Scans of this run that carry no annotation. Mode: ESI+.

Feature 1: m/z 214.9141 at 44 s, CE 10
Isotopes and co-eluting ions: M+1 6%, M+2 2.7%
m/z;Int. %
65.133;93
67.501;100
72.371;100
94.542;100
122.987;100
177.558;100

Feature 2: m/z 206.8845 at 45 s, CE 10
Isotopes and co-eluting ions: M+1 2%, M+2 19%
m/z;Int. %
52.037;10
64.362;13
81.411;9
81.576;11
113.687;9
119.039;20
120.413;12
132.857;9
155.689;100
188.438;17

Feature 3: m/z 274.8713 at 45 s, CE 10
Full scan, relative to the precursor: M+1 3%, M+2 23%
m/z;Int. %
122.924;100
125.883;41
168.111;37
196.231;31

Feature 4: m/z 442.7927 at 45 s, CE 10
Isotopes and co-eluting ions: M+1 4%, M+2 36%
m/z;Int. %
122.924;100
124.921;54
124.928;8
137.983;5
190.909;22
191.915;7
206.883;9
208.885;8
241.896;9
248.167;5
274.876;14
300.374;14
318.139;5
379.693;5
390.758;10

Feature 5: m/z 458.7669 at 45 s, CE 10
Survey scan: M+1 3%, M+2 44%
m/z;Int. %
122.925;100
124.921;11
178.114;4
206.883;52
207.876;5
208.882;6
231.917;5
279.294;5
298.760;14
339.734;9
412.688;11

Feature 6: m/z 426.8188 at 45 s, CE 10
m/z;Int. %
69.919;18
119.062;17
122.924;100
122.928;27
124.921;64
206.888;32
285.957;33
412.492;17

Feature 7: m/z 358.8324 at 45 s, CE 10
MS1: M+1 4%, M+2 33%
m/z;Int. %
124.921;73
190.862;31
281.965;49
288.028;100
322.918;49

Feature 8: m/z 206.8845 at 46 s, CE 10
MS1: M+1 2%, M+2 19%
m/z;Int. %
143.616;100

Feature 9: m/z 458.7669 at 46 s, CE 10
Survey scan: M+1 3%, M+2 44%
m/z;Int. %
119.087;3
122.925;100
124.917;3
124.920;8
189.051;4
206.884;26
208.878;9
208.885;7
208.968;5
267.803;4

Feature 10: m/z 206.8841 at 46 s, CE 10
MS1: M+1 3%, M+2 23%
m/z;Int. %
50.398;74
85.192;79
125.151;79
182.361;84
204.808;100

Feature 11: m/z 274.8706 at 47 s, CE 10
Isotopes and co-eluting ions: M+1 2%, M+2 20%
m/z;Int. %
70.083;30
122.927;76
123.945;33
126.947;52
171.039;100
216.075;33
269.883;33

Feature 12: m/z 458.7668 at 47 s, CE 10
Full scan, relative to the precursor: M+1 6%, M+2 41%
m/z;Int. %
121.944;58
122.923;62
202.912;79
207.014;62
216.094;67
255.969;100
295.693;58
349.837;62
423.802;58
428.526;62
443.191;62
455.199;58

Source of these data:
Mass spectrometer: Waters SYNAPT G2-S
